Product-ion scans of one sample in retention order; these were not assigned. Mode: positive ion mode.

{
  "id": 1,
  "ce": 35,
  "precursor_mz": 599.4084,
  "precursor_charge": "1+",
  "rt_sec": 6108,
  "peak_list": [[191.242, 2], [207.120, 2], [209.174, 2], [221.132, 7], [261.223, 2], [263.245, 2], [289.354, 2], [299.202, 4], [315.214, 2], [319.325, 3], [363.341, 2], [365.105, 3], [377.252, 3], [391.446, 4], [419.354, 2], [425.405, 2], [431.376, 3], [443.190, 2], [479.410, 2], [493.315, 2], [507.401, 10], [511.303, 3], [521.224, 3], [523.436, 2], [538.618, 17], [539.361, 100], [540.438, 31], [553.459, 3], [562.915, 2], [563.575, 6], [567.206, 4], [570.578, 4], [571.463, 15], [572.370, 4], [580.667, 9], [581.471, 23]]
}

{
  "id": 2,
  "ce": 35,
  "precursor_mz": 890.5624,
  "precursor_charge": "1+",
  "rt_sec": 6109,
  "peak_list": [[342.977, 10], [377.362, 8], [498.375, 12], [547.651, 11], [551.494, 15], [595.691, 8], [612.718, 16], [616.512, 16], [640.513, 17], [643.604, 19], [657.779, 15], [688.803, 11], [706.329, 9], [717.651, 29], [725.150, 22], [732.850, 10], [756.581, 12], [778.918, 24], [784.701, 11], [791.286, 8], [792.684, 18], [795.402, 8], [801.191, 12], [801.978, 17], [807.776, 8], [828.945, 16], [831.938, 11], [833.084, 19], [842.079, 16], [844.597, 24], [846.759, 12], [854.951, 12], [863.681, 16], [871.743, 100], [872.910, 11], [880.963, 12]]
}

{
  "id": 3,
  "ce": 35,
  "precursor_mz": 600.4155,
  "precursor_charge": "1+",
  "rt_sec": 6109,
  "peak_list": [[197.228, 9], [221.091, 29], [222.090, 9], [223.131, 9], [233.250, 10], [247.048, 11], [255.295, 18], [265.256, 15], [273.226, 9], [275.230, 9], [287.361, 10], [292.244, 9], [299.304, 18], [311.344, 14], [325.186, 10], [345.356, 9], [347.408, 11], [352.328, 15], [360.441, 10], [365.418, 15], [379.354, 10], [391.318, 13], [490.570, 12], [491.547, 10], [508.459, 28], [509.521, 27], [540.341, 73], [541.441, 40], [564.463, 31], [565.402, 21], [567.520, 9], [569.390, 10], [572.384, 10], [573.475, 16], [582.489, 100], [583.472, 78]]
}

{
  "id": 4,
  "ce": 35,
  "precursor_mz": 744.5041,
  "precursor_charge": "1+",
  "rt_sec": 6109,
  "peak_list": [[210.928, 3], [239.001, 4], [298.950, 3], [302.936, 2], [365.351, 3], [389.309, 4], [450.342, 5], [451.284, 2], [487.359, 2], [491.377, 5], [493.333, 10], [527.554, 6], [560.940, 2], [571.696, 3], [572.647, 2], [581.677, 12], [583.625, 100], [589.398, 3], [601.416, 7], [604.614, 2], [614.508, 4], [625.571, 2], [637.657, 3], [641.775, 2], [659.431, 3], [669.314, 5], [680.092, 3], [687.813, 11], [689.360, 4], [699.453, 6], [701.472, 6], [709.748, 9], [726.836, 4], [727.531, 27], [728.324, 3], [729.006, 4]]
}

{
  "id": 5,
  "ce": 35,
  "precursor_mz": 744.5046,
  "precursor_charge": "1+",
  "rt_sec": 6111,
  "peak_list": [[239.032, 18], [427.395, 14], [449.451, 100], [450.235, 21], [467.351, 53], [468.480, 11], [471.196, 17], [472.662, 12], [481.441, 20], [484.459, 20], [507.252, 9], [532.631, 12], [562.748, 19], [582.694, 10], [584.297, 14], [601.485, 11], [610.708, 16], [614.893, 33], [645.544, 13], [646.699, 12], [649.354, 25], [655.829, 9], [657.090, 26], [657.810, 24], [658.739, 24], [665.491, 17], [686.068, 36], [687.188, 19], [691.043, 10], [698.711, 12], [700.707, 13], [702.677, 23], [716.801, 18], [725.750, 90], [726.515, 10], [727.480, 46]]
}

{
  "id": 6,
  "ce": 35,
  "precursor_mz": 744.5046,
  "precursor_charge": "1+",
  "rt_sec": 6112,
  "peak_list": [[337.169, 2], [367.345, 2], [369.432, 1], [375.393, 1], [385.292, 1], [432.527, 1], [449.834, 2], [463.317, 2], [475.499, 1], [483.309, 2], [493.468, 3], [500.346, 2], [509.723, 1], [535.488, 2], [565.479, 1], [573.641, 3], [581.625, 6], [583.588, 100], [584.192, 1], [595.624, 3], [607.742, 3], [625.633, 4], [637.680, 1], [639.222, 2], [649.505, 3], [655.564, 2], [661.579, 2], [685.615, 2], [687.477, 2], [691.588, 1], [703.543, 2], [709.465, 5], [717.653, 2], [726.313, 1], [727.656, 18], [728.788, 3]]
}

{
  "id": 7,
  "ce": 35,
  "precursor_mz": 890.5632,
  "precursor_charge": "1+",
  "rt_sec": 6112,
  "peak_list": [[463.453, 21], [486.537, 22], [490.269, 20], [555.458, 24], [565.208, 21], [596.553, 25], [599.835, 29], [627.597, 26], [629.900, 27], [641.505, 36], [701.309, 22], [704.447, 26], [725.510, 98], [733.681, 38], [735.705, 22], [744.419, 21], [750.192, 27], [756.643, 19], [762.712, 21], [772.687, 31], [773.690, 34], [776.806, 20], [781.998, 19], [792.624, 20], [805.495, 32], [826.681, 20], [830.444, 21], [831.569, 48], [832.784, 23], [833.826, 20], [843.940, 41], [845.758, 28], [858.506, 30], [871.542, 100], [872.440, 96], [873.528, 57]]
}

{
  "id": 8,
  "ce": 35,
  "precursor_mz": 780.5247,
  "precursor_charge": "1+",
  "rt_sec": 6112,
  "peak_list": [[230.097, 45], [312.085, 30], [315.069, 56], [332.298, 100], [335.105, 23], [355.187, 32], [384.101, 72], [415.299, 36], [419.229, 44], [435.400, 49], [447.342, 46], [463.436, 35], [483.841, 62], [490.428, 31], [499.150, 47], [527.550, 43], [531.422, 31], [533.957, 47], [577.665, 25], [581.492, 24], [616.409, 33], [623.702, 32], [624.814, 77], [666.444, 45], [703.643, 34], [717.668, 46], [719.441, 47], [720.507, 75], [721.245, 50], [722.768, 68], [734.003, 32], [734.993, 83], [736.869, 23], [745.642, 67], [761.944, 43], [762.685, 90]]
}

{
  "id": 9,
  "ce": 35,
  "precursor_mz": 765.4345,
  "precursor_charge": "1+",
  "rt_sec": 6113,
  "peak_list": [[335.354, 13], [435.379, 5], [439.406, 5], [441.413, 4], [463.429, 4], [472.178, 4], [473.661, 5], [487.568, 4], [495.433, 6], [500.972, 4], [527.473, 5], [533.510, 4], [569.468, 4], [575.442, 9], [579.455, 5], [583.366, 4], [587.760, 7], [594.367, 5], [597.134, 4], [601.541, 100], [608.979, 5], [609.669, 6], [638.293, 5], [671.984, 3], [677.685, 3], [678.577, 5], [690.725, 4], [703.887, 7], [705.815, 5], [707.263, 7], [718.649, 5], [721.565, 5], [729.496, 12], [737.047, 4], [746.559, 22], [747.470, 30]]
}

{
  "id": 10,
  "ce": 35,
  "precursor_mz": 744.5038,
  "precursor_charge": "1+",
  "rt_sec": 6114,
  "peak_list": [[240.090, 17], [269.241, 10], [393.291, 30], [408.453, 30], [431.487, 9], [439.169, 15], [447.355, 17], [449.536, 100], [450.404, 17], [475.132, 11], [477.150, 14], [479.323, 9], [491.504, 33], [493.473, 10], [508.914, 23], [515.573, 15], [571.795, 9], [574.698, 18], [595.221, 14], [599.557, 13], [600.534, 14], [605.663, 14], [613.404, 12], [629.906, 25], [641.303, 26], [653.728, 17], [655.873, 10], [657.499, 14], [662.826, 20], [669.775, 21], [683.881, 11], [700.491, 53], [708.424, 27], [726.752, 65], [727.726, 13], [729.525, 17]]
}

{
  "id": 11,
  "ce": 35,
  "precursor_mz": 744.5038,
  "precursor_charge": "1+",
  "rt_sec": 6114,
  "peak_list": [[391.734, 1], [464.201, 1], [493.162, 2], [527.590, 2], [581.486, 5], [583.610, 100], [586.549, 1], [595.736, 3], [617.420, 2], [625.370, 3], [649.465, 1], [667.616, 1], [685.579, 1], [687.495, 1], [691.567, 2], [709.711, 6], [727.647, 11]]
}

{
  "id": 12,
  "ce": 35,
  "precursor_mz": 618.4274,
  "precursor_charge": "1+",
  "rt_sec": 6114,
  "peak_list": [[181.214, 5], [187.000, 4], [203.202, 4], [207.175, 3], [209.199, 4], [220.911, 8], [225.110, 9], [233.260, 4], [237.196, 5], [286.931, 6], [291.284, 4], [299.286, 3], [304.880, 4], [325.167, 4], [355.273, 4], [363.323, 4], [365.414, 7], [377.327, 9], [399.458, 3], [411.505, 4], [431.440, 5], [459.528, 3], [511.544, 5], [515.611, 7], [525.419, 66], [558.575, 4], [559.630, 12], [560.596, 6], [563.493, 4], [571.532, 4], [572.777, 5], [581.530, 16], [585.405, 4], [599.542, 100], [600.611, 47], [603.093, 7]]
}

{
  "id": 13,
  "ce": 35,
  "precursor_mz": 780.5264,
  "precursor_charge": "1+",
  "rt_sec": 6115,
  "peak_list": [[306.322, 41], [347.145, 18], [354.211, 54], [387.129, 49], [387.794, 18], [393.082, 25], [435.098, 31], [437.372, 24], [439.504, 27], [451.274, 32], [489.579, 16], [509.777, 85], [510.819, 29], [512.131, 17], [528.501, 29], [554.915, 28], [574.361, 30], [597.584, 51], [608.633, 21], [611.492, 53], [615.853, 31], [616.689, 64], [622.978, 25], [623.729, 26], [649.737, 35], [665.105, 41], [675.538, 32], [681.326, 40], [686.110, 42], [716.488, 40], [720.529, 62], [736.519, 55], [747.547, 17], [761.222, 41], [762.894, 82], [763.540, 100]]
}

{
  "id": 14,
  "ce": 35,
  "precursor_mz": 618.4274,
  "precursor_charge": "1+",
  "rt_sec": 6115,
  "peak_list": [[197.225, 5], [221.136, 12], [222.100, 6], [224.278, 4], [275.297, 5], [310.230, 8], [312.268, 6], [313.188, 4], [325.366, 9], [337.323, 5], [352.259, 86], [353.436, 5], [365.258, 18], [377.384, 4], [391.238, 34], [392.434, 7], [419.458, 6], [428.101, 7], [432.437, 6], [447.323, 7], [464.148, 5], [472.427, 5], [516.301, 7], [525.492, 14], [526.427, 24], [538.445, 17], [550.726, 8], [559.589, 5], [560.584, 12], [567.557, 6], [582.606, 19], [587.524, 6], [600.516, 100], [601.569, 40], [602.716, 6], [603.591, 6]]
}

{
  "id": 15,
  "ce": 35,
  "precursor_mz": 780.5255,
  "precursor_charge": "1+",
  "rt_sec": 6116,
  "peak_list": [[351.210, 50], [375.182, 27], [443.121, 41], [451.265, 40], [465.091, 40], [515.853, 46], [526.296, 40], [527.733, 33], [538.630, 24], [540.543, 41], [555.538, 47], [556.558, 33], [563.685, 47], [569.688, 29], [601.665, 25], [616.578, 83], [618.763, 37], [629.815, 29], [647.798, 36], [660.820, 33], [663.694, 25], [669.646, 66], [675.594, 38], [681.518, 34], [711.498, 52], [720.756, 42], [721.741, 39], [723.736, 68], [724.472, 31], [733.984, 32], [734.833, 34], [735.632, 69], [748.486, 100], [761.771, 27], [762.992, 51], [763.686, 46]]
}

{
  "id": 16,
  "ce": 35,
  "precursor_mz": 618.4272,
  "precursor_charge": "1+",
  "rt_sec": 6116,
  "peak_list": [[207.191, 8], [209.074, 6], [221.274, 12], [225.134, 8], [233.113, 6], [247.286, 11], [275.328, 5], [287.021, 9], [291.278, 6], [310.961, 13], [325.342, 5], [326.249, 5], [337.344, 4], [352.376, 46], [364.209, 7], [365.438, 16], [377.376, 5], [378.336, 5], [389.441, 5], [391.291, 28], [417.408, 7], [435.465, 5], [445.791, 4], [472.293, 7], [524.691, 8], [525.500, 100], [526.474, 17], [538.467, 19], [543.195, 5], [559.595, 8], [571.378, 7], [581.532, 19], [582.440, 11], [599.466, 90], [600.552, 60], [603.380, 7]]
}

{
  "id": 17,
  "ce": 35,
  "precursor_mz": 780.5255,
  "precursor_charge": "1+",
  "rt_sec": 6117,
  "peak_list": [[297.303, 8], [305.095, 9], [323.214, 16], [442.853, 8], [449.409, 7], [450.909, 20], [451.550, 9], [487.101, 14], [503.537, 21], [515.972, 11], [537.534, 8], [543.398, 8], [568.627, 12], [582.082, 11], [584.242, 14], [599.520, 39], [617.579, 100], [618.540, 19], [620.540, 8], [627.508, 9], [633.230, 7], [645.607, 15], [679.834, 9], [721.534, 30], [723.665, 17], [735.240, 28], [735.993, 8], [737.585, 12], [739.662, 9], [743.201, 9], [749.500, 13], [758.947, 12], [763.334, 30], [763.987, 23], [764.997, 11], [780.531, 93]]
}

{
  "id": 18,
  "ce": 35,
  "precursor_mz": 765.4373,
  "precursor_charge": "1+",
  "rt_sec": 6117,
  "peak_list": [[225.232, 11], [302.166, 15], [309.364, 6], [335.277, 14], [391.787, 20], [393.479, 7], [417.252, 7], [434.486, 7], [435.744, 7], [445.309, 12], [463.388, 6], [467.155, 12], [478.837, 16], [483.290, 6], [485.156, 7], [510.658, 9], [512.568, 5], [539.608, 15], [541.458, 8], [551.898, 6], [556.629, 7], [594.339, 6], [601.543, 100], [619.685, 12], [651.350, 8], [669.435, 6], [706.899, 18], [709.604, 6], [716.059, 13], [719.760, 17], [721.665, 33], [729.375, 8], [746.755, 14], [747.575, 73], [748.895, 8], [749.625, 14]]
}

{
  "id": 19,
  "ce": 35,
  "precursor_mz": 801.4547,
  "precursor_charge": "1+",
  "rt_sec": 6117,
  "peak_list": [[359.419, 9], [373.183, 5], [454.950, 5], [469.408, 7], [484.415, 5], [487.383, 12], [491.384, 25], [493.457, 8], [507.666, 9], [509.534, 17], [520.627, 20], [521.428, 9], [522.180, 5], [523.307, 100], [527.276, 11], [535.197, 14], [549.542, 10], [550.628, 18], [557.142, 7], [573.664, 9], [599.660, 6], [639.439, 11], [647.665, 6], [670.633, 9], [689.318, 8], [704.883, 8], [726.890, 5], [741.599, 7], [742.681, 14], [743.928, 21], [744.703, 23], [746.853, 5], [756.302, 8], [769.998, 5], [782.680, 53], [783.568, 61]]
}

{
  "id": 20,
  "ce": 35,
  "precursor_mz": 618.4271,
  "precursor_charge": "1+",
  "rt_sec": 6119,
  "peak_list": [[207.100, 4], [209.218, 7], [221.221, 20], [247.006, 5], [281.316, 4], [293.166, 4], [300.776, 5], [315.380, 5], [336.783, 4], [346.771, 5], [352.373, 6], [359.245, 7], [364.328, 6], [365.049, 4], [375.274, 3], [377.376, 6], [379.268, 6], [389.402, 6], [391.232, 12], [394.228, 3], [395.417, 10], [400.372, 4], [427.116, 5], [429.117, 5], [431.475, 8], [473.487, 4], [514.132, 4], [525.468, 87], [526.483, 6], [543.404, 3], [559.495, 20], [563.431, 7], [581.482, 11], [599.530, 100], [600.455, 51], [602.603, 5]]
}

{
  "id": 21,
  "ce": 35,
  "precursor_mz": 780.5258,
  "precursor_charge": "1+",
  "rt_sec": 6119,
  "peak_list": [[237.288, 24], [253.290, 35], [285.071, 24], [289.351, 20], [353.332, 12], [375.275, 16], [391.080, 10], [415.274, 11], [431.130, 16], [464.388, 17], [490.709, 31], [499.338, 20], [503.346, 36], [505.262, 13], [524.663, 16], [527.969, 18], [540.390, 30], [588.627, 15], [613.513, 19], [617.543, 76], [647.511, 26], [661.444, 19], [676.397, 14], [695.576, 14], [704.458, 19], [721.702, 18], [722.666, 10], [723.728, 10], [735.575, 19], [736.263, 26], [737.728, 48], [749.344, 13], [753.706, 12], [762.987, 98], [763.698, 100], [764.631, 10]]
}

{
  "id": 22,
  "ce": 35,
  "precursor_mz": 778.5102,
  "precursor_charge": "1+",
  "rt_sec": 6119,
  "peak_list": [[253.186, 28], [257.050, 30], [307.142, 28], [349.265, 36], [378.372, 52], [379.384, 66], [381.101, 61], [411.438, 29], [419.434, 33], [429.254, 61], [432.982, 33], [434.355, 37], [443.484, 45], [447.449, 32], [465.261, 29], [466.795, 59], [469.472, 49], [486.138, 100], [492.240, 53], [510.461, 38], [511.238, 36], [523.465, 72], [537.641, 33], [559.634, 76], [587.435, 79], [605.274, 63], [623.568, 43], [644.362, 34], [645.557, 43], [646.962, 40], [663.247, 66], [668.544, 31], [698.021, 73], [701.009, 50], [759.905, 91], [761.081, 94]]
}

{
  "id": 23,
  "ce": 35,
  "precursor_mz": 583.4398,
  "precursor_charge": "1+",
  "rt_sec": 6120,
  "peak_list": [[223.135, 4], [251.162, 4], [275.291, 5], [276.305, 4], [325.297, 4], [333.339, 4], [339.181, 4], [349.388, 4], [351.409, 4], [353.382, 6], [363.446, 4], [365.068, 4], [367.350, 4], [375.286, 4], [379.315, 6], [381.307, 4], [389.400, 3], [393.414, 7], [395.418, 4], [407.473, 4], [445.530, 3], [447.425, 4], [471.413, 4], [473.496, 20], [475.411, 4], [485.545, 5], [491.498, 63], [501.565, 4], [509.468, 21], [513.242, 4], [527.461, 8], [529.525, 6], [537.411, 5], [539.349, 4], [547.510, 10], [565.441, 100]]
}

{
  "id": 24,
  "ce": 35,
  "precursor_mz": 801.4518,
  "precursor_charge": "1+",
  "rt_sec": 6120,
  "peak_list": [[252.913, 7], [301.279, 12], [466.494, 7], [471.373, 14], [485.541, 7], [507.476, 16], [508.350, 26], [520.360, 33], [521.424, 38], [522.306, 17], [523.405, 75], [535.345, 28], [550.388, 27], [571.418, 9], [582.819, 7], [591.540, 7], [596.616, 10], [601.425, 13], [629.579, 11], [645.586, 9], [681.849, 12], [686.923, 8], [687.734, 11], [689.772, 14], [714.914, 8], [715.964, 9], [733.274, 9], [740.024, 10], [741.527, 16], [742.753, 24], [744.689, 83], [751.840, 13], [754.772, 19], [755.814, 12], [782.725, 100], [783.545, 50]]
}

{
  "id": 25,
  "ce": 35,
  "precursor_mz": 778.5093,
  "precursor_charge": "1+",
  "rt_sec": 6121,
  "peak_list": [[257.152, 8], [272.919, 21], [327.376, 25], [341.060, 6], [405.500, 15], [428.179, 24], [483.376, 16], [513.545, 9], [526.805, 15], [529.653, 7], [543.564, 16], [547.554, 20], [549.429, 13], [587.760, 27], [593.461, 8], [594.542, 10], [603.614, 10], [615.691, 34], [656.445, 12], [675.521, 30], [678.828, 10], [714.800, 11], [716.876, 16], [717.648, 26], [722.708, 16], [729.296, 30], [732.400, 34], [733.160, 7], [735.019, 10], [741.160, 19], [741.917, 7], [743.846, 7], [751.562, 18], [759.659, 100], [760.637, 41], [761.626, 42]]
}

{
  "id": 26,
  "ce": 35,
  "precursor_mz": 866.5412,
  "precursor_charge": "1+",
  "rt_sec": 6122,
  "peak_list": [[377.252, 10], [399.464, 8], [418.392, 16], [437.665, 10], [447.337, 16], [486.531, 9], [494.340, 8], [522.466, 8], [534.565, 11], [536.303, 11], [545.707, 12], [551.317, 10], [567.415, 24], [580.032, 7], [581.517, 9], [613.598, 9], [651.553, 18], [655.406, 12], [675.578, 16], [685.565, 31], [733.866, 12], [734.583, 17], [740.389, 15], [765.638, 11], [767.237, 13], [777.773, 17], [803.640, 12], [804.828, 10], [807.528, 21], [821.823, 36], [823.050, 10], [830.949, 17], [837.711, 14], [847.528, 100], [848.895, 43], [849.574, 17]]
}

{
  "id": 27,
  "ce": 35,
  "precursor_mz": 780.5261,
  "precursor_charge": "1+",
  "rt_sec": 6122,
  "peak_list": [[239.268, 22], [317.237, 25], [347.182, 20], [379.174, 18], [386.374, 20], [400.240, 16], [422.403, 21], [433.092, 17], [450.674, 45], [453.270, 17], [475.724, 27], [486.761, 42], [489.342, 25], [491.852, 20], [512.383, 65], [521.291, 22], [551.127, 39], [572.454, 22], [607.503, 22], [613.396, 36], [617.511, 100], [619.903, 38], [622.555, 26], [625.321, 26], [647.713, 31], [672.116, 39], [710.956, 26], [720.646, 20], [721.723, 71], [723.911, 31], [737.513, 29], [739.225, 52], [745.622, 21], [748.270, 33], [762.723, 59], [763.793, 26]]
}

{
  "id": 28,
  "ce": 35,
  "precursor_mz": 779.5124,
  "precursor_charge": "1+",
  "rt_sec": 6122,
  "peak_list": [[235.234, 9], [235.918, 18], [247.189, 12], [259.065, 11], [315.255, 11], [321.228, 32], [363.699, 22], [434.473, 9], [447.401, 21], [501.560, 18], [512.609, 11], [517.566, 19], [563.345, 14], [567.295, 9], [571.520, 29], [591.658, 11], [593.795, 10], [599.008, 15], [608.575, 19], [616.892, 14], [617.501, 25], [626.271, 23], [645.231, 15], [649.756, 25], [661.870, 20], [689.871, 9], [719.529, 23], [720.540, 15], [721.709, 30], [734.253, 11], [735.827, 19], [742.797, 20], [760.987, 64], [761.699, 100], [762.831, 15], [763.887, 21]]
}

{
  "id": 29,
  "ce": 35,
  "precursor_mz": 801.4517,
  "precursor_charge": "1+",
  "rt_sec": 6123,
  "peak_list": [[315.383, 8], [317.379, 14], [338.277, 9], [366.277, 10], [431.791, 6], [433.501, 9], [483.354, 11], [491.657, 21], [498.456, 6], [504.372, 8], [507.344, 48], [508.328, 37], [509.340, 16], [521.259, 30], [522.357, 19], [523.339, 100], [524.512, 8], [527.755, 8], [535.356, 11], [549.387, 36], [550.271, 17], [594.982, 6], [629.425, 8], [638.891, 10], [687.530, 9], [688.424, 6], [695.831, 7], [703.509, 7], [709.707, 7], [727.443, 22], [731.491, 13], [740.958, 8], [743.731, 17], [782.516, 47], [783.481, 81], [797.749, 7]]
}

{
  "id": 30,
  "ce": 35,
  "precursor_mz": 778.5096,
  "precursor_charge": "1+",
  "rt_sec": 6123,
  "peak_list": [[249.140, 17], [258.040, 9], [293.251, 7], [327.310, 10], [390.229, 11], [417.728, 19], [465.407, 6], [506.159, 7], [517.562, 7], [525.411, 7], [533.189, 7], [548.552, 11], [552.613, 7], [576.637, 9], [578.596, 10], [582.442, 6], [583.648, 20], [597.577, 26], [603.881, 13], [615.455, 11], [619.459, 8], [691.747, 14], [693.852, 12], [704.717, 8], [705.687, 18], [717.715, 35], [718.678, 9], [719.575, 8], [732.275, 32], [734.216, 26], [741.577, 7], [742.928, 10], [746.500, 8], [759.963, 100], [760.785, 19], [761.684, 12]]
}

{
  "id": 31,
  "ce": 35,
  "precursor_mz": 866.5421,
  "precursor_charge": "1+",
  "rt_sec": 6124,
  "peak_list": [[359.291, 29], [411.061, 20], [442.542, 32], [501.738, 23], [555.537, 21], [575.479, 25], [611.909, 34], [619.665, 25], [633.552, 22], [643.094, 21], [647.677, 34], [675.680, 37], [679.864, 41], [681.656, 60], [682.745, 23], [687.619, 21], [693.587, 72], [702.656, 34], [721.697, 35], [733.657, 26], [737.930, 24], [739.623, 21], [747.341, 79], [776.011, 34], [777.635, 72], [779.033, 40], [781.770, 22], [791.591, 25], [805.596, 37], [807.916, 65], [819.219, 48], [821.759, 35], [829.609, 88], [833.885, 23], [847.837, 100], [848.832, 94]]
}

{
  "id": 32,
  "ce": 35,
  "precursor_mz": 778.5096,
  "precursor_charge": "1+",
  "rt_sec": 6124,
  "peak_list": [[289.169, 12], [372.459, 13], [385.391, 8], [391.478, 8], [455.394, 11], [467.271, 13], [479.409, 12], [485.360, 12], [487.417, 12], [491.407, 13], [506.550, 10], [511.615, 8], [518.121, 8], [527.832, 6], [533.388, 28], [549.691, 7], [567.716, 11], [576.571, 7], [579.073, 11], [606.794, 9], [610.552, 14], [615.635, 23], [619.585, 8], [679.401, 19], [691.724, 7], [697.522, 10], [698.841, 7], [700.401, 8], [719.383, 11], [720.503, 17], [721.762, 18], [735.703, 12], [750.417, 7], [751.466, 8], [761.222, 100], [762.075, 19]]
}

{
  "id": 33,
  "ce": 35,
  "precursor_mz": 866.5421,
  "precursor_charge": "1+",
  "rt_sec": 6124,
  "peak_list": [[389.274, 4], [495.479, 4], [520.781, 6], [521.499, 3], [536.803, 5], [539.352, 3], [555.489, 4], [577.310, 3], [602.492, 3], [615.508, 8], [633.395, 3], [635.408, 3], [641.417, 7], [665.349, 3], [667.201, 4], [685.222, 27], [686.652, 4], [687.343, 3], [699.719, 3], [721.462, 3], [723.515, 5], [733.813, 5], [740.443, 4], [755.628, 3], [757.686, 3], [779.727, 5], [795.509, 3], [804.357, 3], [807.460, 4], [818.480, 5], [821.692, 6], [823.739, 4], [835.704, 4], [849.124, 100], [849.824, 15], [850.505, 5]]
}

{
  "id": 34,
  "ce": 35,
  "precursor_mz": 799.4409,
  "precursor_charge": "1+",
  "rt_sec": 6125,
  "peak_list": [[329.303, 5], [419.477, 16], [472.319, 7], [487.546, 8], [503.422, 26], [507.272, 100], [516.497, 6], [519.464, 52], [521.470, 46], [522.471, 6], [533.443, 8], [545.617, 9], [548.558, 9], [549.480, 55], [559.383, 6], [565.269, 6], [570.709, 11], [598.587, 12], [605.290, 5], [615.877, 4], [627.862, 8], [637.891, 5], [642.299, 7], [669.842, 8], [687.786, 22], [701.671, 22], [738.321, 6], [739.943, 7], [741.722, 9], [743.134, 20], [755.651, 8], [764.946, 7], [771.852, 5], [780.512, 10], [781.677, 68], [782.686, 9]]
}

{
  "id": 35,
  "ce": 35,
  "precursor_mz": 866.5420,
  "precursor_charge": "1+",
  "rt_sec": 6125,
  "peak_list": [[299.196, 10], [401.044, 12], [407.189, 11], [417.312, 25], [464.369, 11], [482.905, 36], [512.760, 20], [539.455, 12], [553.629, 14], [584.792, 20], [593.575, 21], [615.534, 12], [617.801, 22], [619.412, 15], [628.570, 15], [631.444, 22], [642.722, 17], [651.880, 23], [657.572, 34], [691.726, 22], [703.628, 12], [709.804, 15], [719.817, 29], [736.519, 19], [751.274, 19], [769.453, 18], [777.715, 39], [778.731, 28], [791.742, 12], [792.945, 10], [819.581, 55], [821.152, 73], [821.916, 22], [824.620, 13], [848.468, 100], [849.378, 54]]
}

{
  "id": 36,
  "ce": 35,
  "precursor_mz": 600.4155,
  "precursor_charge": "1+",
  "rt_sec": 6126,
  "peak_list": [[179.006, 11], [203.233, 10], [207.224, 10], [209.116, 16], [221.134, 48], [223.108, 11], [225.217, 13], [233.201, 12], [235.170, 10], [237.146, 10], [245.187, 12], [249.089, 11], [255.242, 11], [261.214, 12], [287.328, 13], [311.370, 13], [319.322, 28], [347.114, 11], [352.295, 15], [365.451, 11], [377.306, 19], [378.392, 11], [387.309, 13], [391.306, 19], [413.496, 13], [419.427, 16], [431.392, 26], [507.559, 26], [508.465, 14], [520.615, 14], [541.477, 12], [543.415, 17], [563.540, 18], [564.507, 23], [581.461, 100], [582.517, 83]]
}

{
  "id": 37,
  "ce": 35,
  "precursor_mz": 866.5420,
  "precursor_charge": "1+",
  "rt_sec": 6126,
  "peak_list": [[253.189, 3], [259.228, 5], [339.342, 3], [449.293, 4], [465.345, 7], [521.069, 11], [538.310, 3], [555.730, 4], [573.626, 4], [607.002, 4], [613.873, 3], [644.365, 3], [646.397, 4], [655.841, 3], [666.387, 3], [667.223, 5], [685.037, 31], [686.134, 4], [690.956, 6], [703.186, 3], [711.646, 4], [733.120, 4], [733.766, 5], [736.012, 3], [741.319, 3], [755.011, 4], [778.922, 5], [791.902, 4], [795.560, 3], [797.386, 3], [807.453, 6], [810.717, 8], [831.315, 6], [834.360, 4], [849.256, 100], [850.349, 8]]
}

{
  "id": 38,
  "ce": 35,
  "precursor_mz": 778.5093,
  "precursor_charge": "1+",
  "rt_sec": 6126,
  "peak_list": [[251.087, 7], [287.273, 10], [343.070, 8], [469.552, 12], [487.389, 10], [493.443, 9], [496.589, 15], [499.171, 6], [502.362, 7], [507.551, 13], [511.416, 9], [537.803, 11], [552.306, 7], [569.705, 54], [585.169, 10], [591.835, 6], [615.861, 21], [622.986, 6], [627.600, 12], [629.576, 20], [650.680, 9], [653.404, 6], [659.121, 5], [677.698, 9], [681.394, 6], [691.616, 7], [698.683, 9], [701.600, 9], [733.484, 5], [734.555, 7], [735.486, 12], [737.101, 7], [743.573, 19], [749.363, 10], [761.416, 100], [762.489, 12]]
}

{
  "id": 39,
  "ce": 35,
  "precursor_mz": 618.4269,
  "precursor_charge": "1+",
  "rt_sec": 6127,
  "peak_list": [[208.108, 4], [209.169, 8], [221.132, 13], [222.190, 6], [247.279, 8], [263.263, 6], [275.290, 5], [311.288, 15], [312.360, 5], [325.208, 6], [352.237, 100], [353.395, 8], [365.293, 14], [378.302, 15], [389.377, 7], [390.210, 7], [391.303, 16], [401.134, 4], [431.852, 5], [432.505, 7], [443.833, 4], [446.295, 6], [472.228, 14], [475.104, 5], [525.301, 11], [526.432, 44], [527.446, 5], [538.489, 57], [560.533, 7], [561.534, 5], [582.100, 4], [582.722, 12], [587.155, 4], [600.468, 80], [601.634, 37], [603.467, 15]]
}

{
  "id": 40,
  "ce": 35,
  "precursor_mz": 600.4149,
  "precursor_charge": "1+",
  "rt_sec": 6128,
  "peak_list": [[203.158, 9], [209.146, 12], [221.145, 30], [233.077, 9], [235.207, 15], [237.265, 13], [249.183, 15], [255.170, 15], [273.160, 12], [285.234, 13], [287.121, 12], [299.294, 16], [313.256, 14], [319.298, 13], [325.318, 8], [347.287, 9], [352.259, 13], [363.333, 8], [365.273, 13], [377.203, 12], [378.388, 14], [391.337, 17], [413.390, 12], [419.387, 18], [431.438, 14], [490.333, 10], [507.366, 38], [508.544, 24], [520.506, 9], [539.484, 8], [543.464, 10], [554.149, 9], [563.533, 18], [564.521, 22], [581.531, 100], [582.474, 72]]
}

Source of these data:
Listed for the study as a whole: Petroselinum crispum, blank sample
Acquired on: LTQ-FT (Thermo Fisher Scientific)
Sample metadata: treatment: cultivation shelf grown, 15N labeled; organism: Petroselinum crispum; tissue: shoot; cultivar: Paramount
Title: LC-MS analysis of parsley
